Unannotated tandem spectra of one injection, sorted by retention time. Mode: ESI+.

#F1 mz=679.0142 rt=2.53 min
**MEDIUM [10 to 50%]** 104.9921, 186.9955
**TALL [over 50%]** 268.9985

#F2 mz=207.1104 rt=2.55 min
**MEDIUM [10 to 50%]** 87.0896, 103.0272, 111.0242, 119.1174, 133.1739, 143.1386, 149.0569, 161.2106, 164.1371, 165.1533, 175.2237, 179.0604, 190.0499
**TALL [over 50%]** 189.2359

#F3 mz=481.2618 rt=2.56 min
**SHORT [up to 10%]** 308.7353, 317.0823, 368.1458, 421.1202, 463.0797, 464.2757
**MEDIUM [10 to 50%]** 399.1193
**TALL [over 50%]** 425.0772

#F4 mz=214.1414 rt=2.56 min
**SHORT [up to 10%]** 95.1129, 113.0054, 153.1342, 156.1232, 181.1821
**MEDIUM [10 to 50%]** 126.0572, 150.0519, 171.1380, 172.0145, 177.1268, 181.9651, 185.1422, 186.0240
**TALL [over 50%]** 196.1603

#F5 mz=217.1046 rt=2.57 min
**MEDIUM [10 to 50%]** 69.0116, 105.0820, 125.1344, 129.1403, 143.1504, 157.0644, 174.1750, 184.1194, 185.1783, 189.0540
**TALL [over 50%]** 130.1352, 153.1198, 173.1312, 199.1066

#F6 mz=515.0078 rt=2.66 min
**MEDIUM [10 to 50%]** 104.9921, 268.9985
**TALL [over 50%]** 186.9955

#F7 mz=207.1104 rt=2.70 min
**SHORT [up to 10%]** 122.1195, 134.9942, 161.1888
**MEDIUM [10 to 50%]** 116.1483, 131.1555, 151.0920, 161.9897, 164.1572, 165.1259, 175.1169, 177.1965
**TALL [over 50%]** 121.0501, 133.1534, 189.1115

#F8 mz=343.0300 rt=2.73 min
**MEDIUM [10 to 50%]** 138.1187, 148.8608, 180.9869, 198.0794, 203.2046, 223.2166, 243.1921, 255.1429, 261.0794, 283.2110, 307.1642
**TALL [over 50%]** 268.2549, 311.1831, 325.2611

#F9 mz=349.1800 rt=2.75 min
**MEDIUM [10 to 50%]** 162.1391, 184.9646, 192.0723, 289.1198, 291.0697, 302.3540, 306.0942, 317.2358, 330.2579
**TALL [over 50%]** 209.1318, 210.1197, 267.0675, 303.3680, 331.3163

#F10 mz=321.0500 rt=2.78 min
**SHORT [up to 10%]** 112.9998, 159.0806, 174.1492, 179.0469
**MEDIUM [10 to 50%]** 127.0155, 165.0312, 321.0503
**TALL [over 50%]** 195.0419

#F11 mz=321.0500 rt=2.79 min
**SHORT [up to 10%]** 147.0915, 165.0300, 177.0852, 261.1433, 275.2036, 303.1643, 321.0490
**MEDIUM [10 to 50%]** 126.9460, 159.0898
**TALL [over 50%]** 194.9839

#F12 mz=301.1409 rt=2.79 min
**SHORT [up to 10%]** 128.9537, 174.1489, 226.0892, 227.0931, 245.0784, 255.1571
**TALL [over 50%]** 301.1428

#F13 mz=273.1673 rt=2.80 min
**SHORT [up to 10%]** 183.2060, 191.0840, 198.0914, 213.1436, 217.2339, 241.3013, 245.1441
**MEDIUM [10 to 50%]** 209.1579, 215.1553, 227.2329, 254.2691, 256.0958
**TALL [over 50%]** 133.1179, 255.1720

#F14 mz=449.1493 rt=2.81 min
**SHORT [up to 10%]** 260.9925
**MEDIUM [10 to 50%]** 449.1463
**TALL [over 50%]** 337.0237, 393.0865

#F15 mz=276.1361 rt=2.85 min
**SHORT [up to 10%]** 220.2615, 258.1906, 259.1505
**MEDIUM [10 to 50%]** 171.1914, 218.1374
**TALL [over 50%]** 100.1202

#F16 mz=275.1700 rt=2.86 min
**SHORT [up to 10%]** 87.0136, 125.1402, 133.1186, 161.0377, 211.0835, 233.1597, 243.0791
**MEDIUM [10 to 50%]** 215.1794, 217.1218, 229.2148, 232.1683, 247.2191, 258.1684
**TALL [over 50%]** 257.1006

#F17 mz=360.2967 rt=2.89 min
**SHORT [up to 10%]** 128.9535, 193.0716, 216.1321, 217.1379, 253.1923, 322.2106
**MEDIUM [10 to 50%]** 210.1852, 270.2179, 290.1546
**TALL [over 50%]** 227.2119

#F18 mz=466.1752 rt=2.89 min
**SHORT [up to 10%]** 449.1485
**MEDIUM [10 to 50%]** 337.0237
**TALL [over 50%]** 393.0865

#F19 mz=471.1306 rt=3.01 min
**SHORT [up to 10%]** 227.1367, 279.1191, 345.0784, 412.1370, 435.1916
**MEDIUM [10 to 50%]** 381.2815, 410.3767, 411.2087, 413.2293, 428.3278, 439.1810, 452.3170, 454.3701
**TALL [over 50%]** 453.2550

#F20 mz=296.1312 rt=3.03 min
**SHORT [up to 10%]** 210.2089, 238.1043, 250.2438, 251.1909, 260.2761, 261.1104, 264.1538, 268.2685
**MEDIUM [10 to 50%]** 236.1872, 253.2773, 277.3287
**TALL [over 50%]** 278.1886, 279.2798, 281.1015

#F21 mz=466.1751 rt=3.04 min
**SHORT [up to 10%]** 449.1470, 466.1773
**MEDIUM [10 to 50%]** 337.0235
**TALL [over 50%]** 393.0864

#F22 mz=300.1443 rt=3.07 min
**SHORT [up to 10%]** 264.3102, 269.2549
**MEDIUM [10 to 50%]** 172.1427, 211.1884, 228.2782, 229.2476, 240.1124, 268.1501, 272.1660, 281.3012
**TALL [over 50%]** 210.1595, 282.2482, 283.2400, 300.1449

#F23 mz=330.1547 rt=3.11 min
**MEDIUM [10 to 50%]** 145.0662, 207.1894, 238.2908, 244.3057, 251.0895, 258.1003, 270.2357, 272.0397, 295.2205, 298.2616, 311.2233
**TALL [over 50%]** 186.0360, 312.2278, 313.2302

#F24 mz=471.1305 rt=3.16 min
**SHORT [up to 10%]** 227.1461, 345.1424, 380.7361, 410.7342, 411.3500, 413.3192, 434.3137, 435.1914, 439.5089, 440.9521, 452.4293, 454.2563
**MEDIUM [10 to 50%]** 453.3474
**TALL [over 50%]** 471.1363

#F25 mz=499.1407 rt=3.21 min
**SHORT [up to 10%]** 331.0864, 387.1498
**MEDIUM [10 to 50%]** 189.0312, 198.9923, 213.0081, 245.0939, 387.0163, 499.1414
**TALL [over 50%]** 443.0788

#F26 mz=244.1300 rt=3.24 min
**SHORT [up to 10%]** 169.0611
**MEDIUM [10 to 50%]** 188.0650, 244.1276
**TALL [over 50%]** 170.0545

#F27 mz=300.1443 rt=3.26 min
**SHORT [up to 10%]** 200.1016, 256.3142, 258.2574, 261.7377
**MEDIUM [10 to 50%]** 240.1004, 241.1259, 242.1953, 254.0668, 257.2877, 268.1223, 281.1566
**TALL [over 50%]** 169.0450, 282.1082, 283.1091

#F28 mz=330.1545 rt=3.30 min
**MEDIUM [10 to 50%]** 145.1541, 187.0772, 244.8094, 256.1670, 258.1449, 270.0668, 270.8390, 272.1583, 294.1769, 295.2607, 311.2752
**TALL [over 50%]** 186.1511, 312.1736, 313.2459

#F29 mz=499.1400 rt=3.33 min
**SHORT [up to 10%]** 189.0313, 198.9924
**MEDIUM [10 to 50%]** 245.0940, 387.0165, 499.1416
**TALL [over 50%]** 443.0789

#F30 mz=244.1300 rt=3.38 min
**SHORT [up to 10%]** 168.0577, 169.0613
**MEDIUM [10 to 50%]** 188.0651, 244.1279
**TALL [over 50%]** 170.0547

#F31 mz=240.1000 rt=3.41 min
**MEDIUM [10 to 50%]** 131.1417, 140.9782, 166.1432, 167.1703, 181.1610, 182.1975, 198.0195, 198.9477, 221.0654, 223.1204
**TALL [over 50%]** 167.9928, 169.0812, 184.0506, 222.1371

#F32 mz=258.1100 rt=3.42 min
**SHORT [up to 10%]** 169.0231, 184.0525, 185.0561
**MEDIUM [10 to 50%]** 168.0390
**TALL [over 50%]** 186.0495, 240.0966

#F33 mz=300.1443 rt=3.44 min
**SHORT [up to 10%]** 223.1392, 237.1553, 239.8601, 242.0050, 254.2236, 255.2203, 257.2141, 258.2787, 265.2196, 272.0409, 281.1512, 284.0332
**MEDIUM [10 to 50%]** 282.2899
**TALL [over 50%]** 283.0630

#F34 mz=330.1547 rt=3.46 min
**MEDIUM [10 to 50%]** 145.1313, 254.1363, 256.2854, 258.1015, 268.2341, 269.2176, 270.1714, 271.0504, 294.1154, 298.2646, 311.3586
**TALL [over 50%]** 186.0683, 312.2130, 313.1238

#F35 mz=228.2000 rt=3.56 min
**SHORT [up to 10%]** 95.1039, 200.1539
**MEDIUM [10 to 50%]** 175.1465, 210.1476
**TALL [over 50%]** 193.1886, 211.1386

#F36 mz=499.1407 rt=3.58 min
**SHORT [up to 10%]** 499.1413
**MEDIUM [10 to 50%]** 189.0312, 198.9923, 245.0939, 387.0164
**TALL [over 50%]** 443.0788

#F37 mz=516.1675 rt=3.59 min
**SHORT [up to 10%]** 138.8817, 172.9925, 217.0540, 222.2248, 343.0502, 371.1619, 419.9465
**MEDIUM [10 to 50%]** 189.0308, 198.9922, 245.0938, 387.0170, 499.1428
**TALL [over 50%]** 401.2143, 443.0782

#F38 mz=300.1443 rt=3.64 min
**SHORT [up to 10%]** 186.1035, 207.1011, 247.1873, 262.9460, 268.2386
**MEDIUM [10 to 50%]** 241.1229, 243.2398, 254.1846, 258.1131, 264.1059, 272.2550, 281.3380
**TALL [over 50%]** 282.2720, 283.2003

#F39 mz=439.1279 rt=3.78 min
**SHORT [up to 10%]** 164.9732, 283.0306, 313.7250, 409.1052, 421.2551
**MEDIUM [10 to 50%]** 382.9818
**TALL [over 50%]** 195.0096, 313.0712

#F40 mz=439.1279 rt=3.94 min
**SHORT [up to 10%]** 165.1248, 179.0537, 259.1389, 283.0558, 409.0189, 421.4146
**MEDIUM [10 to 50%]** 383.0214
**TALL [over 50%]** 194.9850, 313.0755

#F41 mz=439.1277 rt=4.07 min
**SHORT [up to 10%]** 165.0674, 283.0725, 421.3219
**MEDIUM [10 to 50%]** 383.0930
**TALL [over 50%]** 194.9711, 313.1042

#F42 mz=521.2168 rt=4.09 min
**MEDIUM [10 to 50%]** 211.2176, 237.2064, 285.1367, 346.8636, 369.2480, 461.0934, 463.1991, 465.3133, 485.1789, 486.2676, 502.2485, 512.5347
**TALL [over 50%]** 503.3289, 504.2096

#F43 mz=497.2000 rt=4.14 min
**MEDIUM [10 to 50%]** 181.0262, 196.0452, 197.0462, 313.1198, 314.1235, 315.1257, 369.1825, 439.1284
**TALL [over 50%]** 195.0419, 370.1860, 371.1886, 440.1320, 441.1338, 497.1967

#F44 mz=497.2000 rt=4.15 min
**SHORT [up to 10%]** 195.0452, 369.2248, 370.1758, 371.1434
**MEDIUM [10 to 50%]** 439.1899
**TALL [over 50%]** 440.1743, 441.0528

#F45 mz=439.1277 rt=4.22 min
**SHORT [up to 10%]** 165.0457, 179.1458, 283.0857
**MEDIUM [10 to 50%]** 383.0527
**TALL [over 50%]** 195.0167, 313.1278

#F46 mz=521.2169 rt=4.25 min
**MEDIUM [10 to 50%]** 211.2213, 237.2098, 311.3437, 409.3203, 417.0817, 433.1114, 453.3855, 461.2505, 462.1306, 463.1739, 477.1971, 479.0059
**TALL [over 50%]** 503.2231, 504.3476

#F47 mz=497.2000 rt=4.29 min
**MEDIUM [10 to 50%]** 181.0260, 196.0452, 197.0462, 313.1197, 314.1236, 315.1259, 369.1825, 371.1885, 439.1285
**TALL [over 50%]** 195.0418, 370.1860, 440.1318, 441.1337, 497.1967

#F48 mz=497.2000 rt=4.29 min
**SHORT [up to 10%]** 195.0508, 369.1918, 370.1683, 371.1589
**MEDIUM [10 to 50%]** 439.2199
**TALL [over 50%]** 440.1736, 441.0714

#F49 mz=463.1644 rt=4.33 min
**SHORT [up to 10%]** 147.1171, 177.0312
**MEDIUM [10 to 50%]** 275.0082, 351.0398, 463.1647
**TALL [over 50%]** 407.1022

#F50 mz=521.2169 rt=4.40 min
**MEDIUM [10 to 50%]** 153.0999, 196.1339, 209.1363, 237.2321, 387.1466, 395.1006, 417.2704, 429.3656, 449.0424, 463.1879
**TALL [over 50%]** 461.1651, 465.2392, 503.3128, 504.3571

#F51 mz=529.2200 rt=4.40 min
**MEDIUM [10 to 50%]** 129.0197, 197.0575, 228.0715, 229.0727, 241.0626, 245.0939, 246.0972, 247.0991, 401.2091, 402.2122, 529.2242
**TALL [over 50%]** 127.0155, 227.0682, 403.2150

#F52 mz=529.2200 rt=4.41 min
**SHORT [up to 10%]** 127.0525, 197.0586, 373.2868, 472.1226, 473.2181
**MEDIUM [10 to 50%]** 227.0398, 228.0402, 229.0459, 401.2522
**TALL [over 50%]** 402.2184, 403.2027

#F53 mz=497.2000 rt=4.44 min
**MEDIUM [10 to 50%]** 181.0261, 196.0452, 197.0463, 313.1199, 314.1236, 315.1260, 369.1827, 371.1886, 439.1280
**TALL [over 50%]** 195.0419, 370.1862, 440.1320, 441.1339, 497.1969

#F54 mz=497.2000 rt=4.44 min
**SHORT [up to 10%]** 195.0434, 196.0164, 369.2039, 371.1910
**MEDIUM [10 to 50%]** 370.2193, 439.2405
**TALL [over 50%]** 440.1834, 441.0885

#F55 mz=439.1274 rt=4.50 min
**SHORT [up to 10%]** 164.9934, 259.1305, 283.0836, 409.0741
**MEDIUM [10 to 50%]** 383.0099
**TALL [over 50%]** 195.0119, 313.1120

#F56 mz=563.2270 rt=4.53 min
**SHORT [up to 10%]** 165.0310, 181.0258, 245.0934, 283.1085, 383.0652
**MEDIUM [10 to 50%]** 313.1194, 369.1823
**TALL [over 50%]** 195.0416, 439.1282, 495.1907

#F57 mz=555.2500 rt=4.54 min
**SHORT [up to 10%]** 255.1023
**MEDIUM [10 to 50%]** 429.1797, 495.2849
**TALL [over 50%]** 496.1410, 497.2081

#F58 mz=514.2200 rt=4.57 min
**MEDIUM [10 to 50%]** 100.0357, 100.0402, 100.1251, 109.1151, 231.8546, 244.7761, 257.1799, 390.3994, 503.1275
**TALL [over 50%]** 165.0306, 349.0847, 499.1483

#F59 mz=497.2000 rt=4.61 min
**MEDIUM [10 to 50%]** 181.0261, 196.0452, 197.0462, 313.1202, 314.1235, 315.1259, 369.1827, 370.1860, 371.1884, 439.1287
**TALL [over 50%]** 195.0418, 440.1318, 441.1337, 497.1969

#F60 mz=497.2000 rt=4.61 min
**SHORT [up to 10%]** 195.0500, 196.0401, 369.1546, 370.1748, 371.1546
**MEDIUM [10 to 50%]** 439.3008
**TALL [over 50%]** 440.1888, 441.0663

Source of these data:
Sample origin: Homo sapiens
MS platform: LTQ Velos ETD
Run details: material: cerebrospinal fluid; method: lipidomics LC-MS/MS positive mode; clinical group: reference population (no known metabolic disease)
Project: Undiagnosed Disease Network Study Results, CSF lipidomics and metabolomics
